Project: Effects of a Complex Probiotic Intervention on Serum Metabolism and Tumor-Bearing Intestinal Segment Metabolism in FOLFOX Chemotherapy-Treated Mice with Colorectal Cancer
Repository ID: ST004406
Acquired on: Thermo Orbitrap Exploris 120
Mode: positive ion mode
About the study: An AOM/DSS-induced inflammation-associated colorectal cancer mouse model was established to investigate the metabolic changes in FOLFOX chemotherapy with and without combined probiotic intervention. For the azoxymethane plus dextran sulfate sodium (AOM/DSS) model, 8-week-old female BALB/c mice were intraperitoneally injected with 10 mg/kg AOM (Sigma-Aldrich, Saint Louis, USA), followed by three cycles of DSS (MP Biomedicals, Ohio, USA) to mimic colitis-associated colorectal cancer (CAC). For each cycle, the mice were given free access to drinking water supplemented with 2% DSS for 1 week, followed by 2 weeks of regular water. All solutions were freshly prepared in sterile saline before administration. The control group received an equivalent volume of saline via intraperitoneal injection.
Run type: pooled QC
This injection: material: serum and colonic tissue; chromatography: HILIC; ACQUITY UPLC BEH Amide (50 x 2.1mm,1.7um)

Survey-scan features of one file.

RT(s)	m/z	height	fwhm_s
202	339.062	3.2e5	3
202	699.935	2.5e5	3
202	400.903	1.8e6	9
202	120.065	1.4e6	7
202	544.880	4.6e5	8
202	378.921	3.8e5	7
203	422.885	3.7e6	8
203	446.846	2.6e6	5
203	318.900	1.8e6	7
203	462.878	1.1e6	9
203	462.902	1.0e6	6
203	484.885	9.8e5	6
203	309.986	8.6e5	6
203	296.918	6.5e5	7
203	506.867	6.4e5	5
203	628.889	6.3e5	7
203	329.006	5.7e5	9
203	351.996	5.4e5	6
203	650.870	5.3e5	7
203	566.888	4.4e5	7
203	798.832	4.3e5	5
203	732.873	4.0e5	7
203	679.934	3.4e5	3
203	344.984	3.3e5	9
203	341.885	3.3e5	5
203	701.915	3.0e5	4
204	323.217	3.5e6	3
204	380.874	2.9e6	6
204	424.864	2.4e6	5
204	402.882	2.3e6	6
204	486.864	2.0e6	5
204	570.847	1.8e6	5
204	266.098	1.5e6	3
204	632.847	1.4e6	5
204	654.829	1.4e6	5
204	118.061	1.3e6	9
204	716.830	1.3e6	4
204	592.829	1.2e6	5
204	353.228	1.0e6	3
204	508.846	1.0e6	5
204	464.882	9.8e5	6
204	546.886	9.0e5	6
204	676.812	8.9e5	5
204	1052.758	8.5e5	4
204	528.849	8.0e5	5
204	125.021	7.3e5	3
204	698.793	6.9e5	5
204	486.839	6.7e5	5
204	568.867	6.2e5	5
204	990.758	6.2e5	5
204	530.828	6.0e5	6
204	760.792	5.7e5	4
204	590.849	5.5e5	7
204	882.814	5.5e5	4
204	614.811	5.5e5	5
204	375.957	5.5e5	6
204	332.895	4.9e5	7
204	208.938	4.5e5	6
204	674.832	4.4e5	5
204	714.850	4.2e5	4
204	736.833	3.5e5	5
204	411.010	3.2e5	9
204	796.852	3.2e5	5
204	880.835	3.1e5	4
204	785.896	2.8e5	4
204	778.827	2.8e5	3
204	794.873	2.7e5	7
204	335.926	2.6e5	13
204	526.883	1.2e6	6
204	884.793	7.9e5	4
204	524.903	6.8e5	5
204	252.928	6.5e5	5
204	380.900	6.4e5	6
204	822.793	5.8e5	5
204	906.775	5.6e5	5
204	1074.738	4.0e5	4
204	358.892	3.8e5	4
204	1136.740	3.3e5	3
204	780.801	3.1e5	4
204	966.795	2.9e5	4
205	548.865	1.2e6	5
205	630.868	7.6e5	5
205	738.810	6.5e5	4
205	800.811	6.3e5	5
205	552.811	5.9e5	5
205	694.847	5.5e5	5
205	262.981	5.3e5	13
205	968.775	4.8e5	5
205	359.888	3.7e5	5
205	568.842	3.4e5	5
205	612.831	3.3e5	7
205	85.029	3.2e5	5
205	608.886	2.8e5	5
205	670.802	2.6e5	4
205	203.139	1.2e6	4
205	319.895	7.9e5	9
205	250.892	7.0e5	11
205	652.849	6.8e5	6
205	356.856	4.4e5	8
205	692.866	3.0e5	5
205	712.870	2.9e5	4
205	782.775	2.9e5	5
206	247.004	3.9e5	14
206	425.859	3.1e5	5
207	204.123	1.1e6	13
207	210.133	7.1e5	7
207	290.884	5.9e5	10
207	134.081	4.2e5	7
207	234.108	4.2e5	5
207	132.085	3.4e5	6
207	144.102	2.1e6	3
207	331.932	2.1e6	3
207	187.108	1.7e6	3
207	371.924	1.1e6	3
207	307.970	1.1e6	3
207	347.963	1.0e6	3
207	437.896	9.1e5	3
207	274.187	8.9e5	8
207	413.935	5.6e5	3
207	415.914	4.3e5	3
207	453.927	3.9e5	3
207	477.889	3.4e5	3
207	159.996	3.3e5	4
207	499.896	3.3e5	3
207	539.915	3.1e5	3
207	227.139	2.9e5	5
207	519.899	2.9e5	3
207	561.897	2.8e5	3
207	645.878	2.7e5	3
207	267.107	2.5e5	7
207	583.878	2.5e5	3
208	265.960	1.4e6	3
208	116.082	1.3e6	7
208	288.203	1.2e6	7
208	246.156	9.7e5	8
208	160.097	6.4e5	11
208	202.006	5.5e5	3
208	274.274	4.8e5	17
208	276.166	4.0e5	11
208	182.092	3.8e5	6
208	261.144	3.3e5	4
208	389.973	3.3e5	3
208	241.999	2.9e5	4
208	303.202	2.8e5	8
208	174.148	2.4e5	3
209	129.066	1.2e6	7
209	132.083	7.5e5	7
209	332.193	7.1e5	3
209	132.070	6.8e5	5
209	76.039	6.7e5	5
209	132.071	5.4e5	4
209	176.103	4.7e5	6
209	260.171	4.0e5	13
209	146.165	3.7e6	10
209	102.091	3.3e6	11
209	190.144	2.1e6	3
209	126.102	2.0e6	9
209	99.055	1.7e6	3
209	188.176	1.5e6	17
209	130.097	1.1e6	11
209	246.119	7.3e5	3
209	85.132	6.8e5	13
209	102.066	5.4e5	6
209	119.118	5.4e5	11
209	131.081	5.3e5	5
209	125.082	5.1e5	7
209	464.261	4.7e5	3
209	281.149	4.1e5	3
209	389.214	2.9e5	3
209	104.066	2.8e5	3
209	127.123	2.7e5	14
210	89.107	1.4e6	11
210	190.992	6.6e5	3
210	212.974	6.5e5	3
210	230.084	4.1e5	3
210	264.056	3.1e5	5
210	318.939	3.0e5	3
211	206.048	2.1e6	3
211	166.053	1.4e6	4
211	246.108	1.3e6	4
211	142.134	9.0e5	6
211	227.114	8.4e5	14
211	243.109	8.0e5	12
211	284.160	6.9e5	4
211	220.092	5.1e5	3
211	384.150	5.1e5	5
211	230.124	4.8e5	9
211	146.980	4.3e5	13
211	84.081	4.0e5	11
211	242.075	4.0e5	3
211	70.065	3.9e5	11
211	231.145	3.7e5	3
211	88.112	3.6e5	13
211	199.119	3.0e5	5
211	367.143	2.9e5	4
211	184.920	2.6e5	6
211	253.923	2.6e5	10
211	474.303	2.6e5	3
211	178.107	3.0e6	9
211	120.065	2.7e6	9
211	213.098	1.6e6	13
211	72.081	1.4e6	10
211	275.135	1.3e6	3
211	288.166	1.3e6	3
211	257.124	5.0e5	5
211	270.156	4.7e5	4
211	157.083	4.0e5	13
211	74.060	4.0e5	9
211	152.070	3.1e5	14
211	132.066	3.0e5	8
211	124.087	2.6e5	5
212	230.113	3.3e6	3
212	160.108	2.2e6	3
212	332.095	2.1e6	3
212	174.087	2.0e6	11
212	255.145	1.3e6	3
212	354.077	1.2e6	3
212	310.113	1.2e6	3
212	318.986	1.0e6	3
212	215.139	9.4e5	5
212	274.092	9.3e5	3
212	289.187	9.1e5	4
212	306.159	8.8e5	5
212	156.149	5.9e5	14
212	292.102	5.6e5	3
212	234.133	3.8e5	3
212	175.108	3.7e5	5
212	358.197	3.1e5	3
213	406.132	3.2e6	9
213	256.094	2.8e6	6
213	279.050	2.7e6	3
213	527.142	2.4e6	3
213	253.014	2.2e6	3
213	213.022	2.0e6	3
213	101.071	2.0e6	4
213	273.043	1.4e6	3
213	381.073	1.4e6	2
213	278.076	1.3e6	4
213	431.128	1.2e6	2
213	284.135	9.7e5	9
213	295.025	9.0e5	3
213	375.235	8.6e5	3
213	231.108	8.4e5	3
213	204.003	7.9e5	3
213	521.283	6.8e5	3
213	379.007	6.8e5	3
213	226.079	5.8e5	3
213	232.165	5.4e5	7
213	385.256	5.1e5	5
213	248.160	4.5e5	6
213	275.171	4.4e5	4
213	102.055	4.2e5	9
213	276.018	3.7e5	6
213	203.150	3.7e5	13
213	131.047	2.9e5	3
213	204.098	2.6e5	3
213	140.118	2.4e5	9
213	185.032	1.2e6	3
213	207.014	8.8e5	5
213	709.345	4.8e5	4
213	337.109	4.6e5	3
213	444.068	4.4e5	3
213	80.049	4.0e5	4
213	151.048	3.9e5	3
213	152.031	3.6e5	3
213	294.050	3.4e5	5
213	375.065	3.1e5	3
213	210.112	2.6e5	8
214	318.065	1.8e6	4
214	359.203	1.0e6	3
214	513.127	6.5e5	3
214	340.046	6.0e5	5
214	172.097	5.8e5	3
214	486.115	5.1e5	3
214	105.068	3.5e5	3
214	445.089	3.1e5	3
214	424.029	2.7e5	5
214	171.995	2.5e5	3
215	345.075	1.4e6	5
215	150.013	1.4e6	5
215	111.111	1.3e6	3
215	318.191	7.0e5	3
215	277.038	6.3e5	4
215	304.049	6.2e5	4
215	148.096	5.2e5	11
215	109.102	4.8e5	3
215	232.017	3.9e5	5
215	202.143	3.8e5	3
215	331.060	3.3e5	5
215	287.146	3.3e5	3
215	88.039	3.2e5	4
215	472.100	3.0e5	4
215	209.128	2.9e5	3
215	216.134	2.8e5	8
215	158.117	2.7e5	3
215	347.203	2.7e5	13
215	269.085	2.5e5	3
215	83.060	2.5e6	14
215	288.228	2.4e6	4
215	283.083	2.1e6	3
215	218.150	2.1e6	5
215	244.075	2.0e6	3
215	255.097	1.9e6	7
215	261.101	1.7e6	3
215	247.128	1.7e6	3
215	745.420	1.5e6	3
215	304.198	1.4e6	4
215	276.155	9.8e5	3
215	74.096	9.6e5	15
215	203.114	8.4e5	5
215	299.057	7.5e5	3
215	261.119	6.7e5	3
215	97.076	6.2e5	14
215	128.070	6.2e5	8
215	260.197	5.4e5	6
215	220.105	5.1e5	3
215	145.097	4.6e5	3
215	123.055	4.1e5	7
215	240.132	3.4e5	7
215	319.197	3.1e5	7
215	173.103	3.0e5	9
215	283.100	3.0e5	3
215	217.154	2.6e5	3
215	318.177	2.6e5	2
216	170.092	3.4e6	6
216	95.060	2.7e6	6
216	231.170	1.7e6	3
216	182.081	1.4e6	3
216	262.128	1.1e6	3
216	174.112	6.3e5	3
216	297.144	5.4e5	3
216	131.081	4.9e5	3
216	243.011	4.8e5	3
216	238.999	2.5e5	5
216	337.981	2.5e5	5
217	422.106	8.3e5	8
217	202.071	6.2e5	3
217	234.046	6.1e5	3
217	212.064	5.4e5	3
217	257.161	5.0e5	4
217	190.082	4.0e5	4
218	168.077	2.6e6	5
218	147.115	1.4e6	3
218	301.151	9.0e5	3
218	389.215	5.9e5	3
218	218.113	4.1e5	3
218	317.193	3.8e5	5
218	388.230	3.4e5	5
218	226.107	3.2e5	3
218	171.113	2.7e5	5
218	186.149	2.6e5	3
218	277.150	2.1e6	4
218	246.181	1.6e6	4
218	190.107	9.6e5	4
218	233.113	7.8e5	3
218	196.097	6.6e5	3
218	259.140	6.3e5	4
218	270.119	5.7e5	5
218	260.027	5.6e5	3
218	238.045	5.3e5	3
218	172.133	5.0e5	4
218	371.113	4.7e5	3
218	345.224	4.2e5	3
218	373.219	3.7e5	4
218	330.188	2.7e5	5
219	171.088	2.0e6	3
219	385.129	1.9e6	3
219	442.277	9.7e5	4
219	174.149	9.0e5	3
219	304.175	7.8e5	3
219	202.166	4.4e5	5
219	310.176	3.9e5	11
219	173.092	3.6e5	3
219	216.063	3.4e5	3
219	122.081	3.3e5	3
219	338.182	3.0e5	5
219	188.128	2.8e5	3
219	113.084	2.5e5	5
220	146.165	3.2e6	3
220	132.102	2.8e6	5
220	434.189	2.1e6	3
220	329.218	1.4e6	5
220	578.305	8.9e5	3
220	144.982	8.6e5	13
220	156.077	7.1e5	3
220	107.967	6.7e5	13
220	184.037	6.0e5	6
220	91.050	5.4e5	3
220	228.001	4.3e5	3
220	140.002	3.9e5	13
220	166.026	3.3e5	3
220	206.102	2.9e5	2
220	103.123	2.8e5	3
220	119.089	2.6e6	3
221	298.063	2.9e6	5
221	161.130	2.6e6	3
221	622.172	2.1e6	3
221	362.095	1.8e6	3
221	446.159	1.3e6	4
222	88.256	3.4e6	3
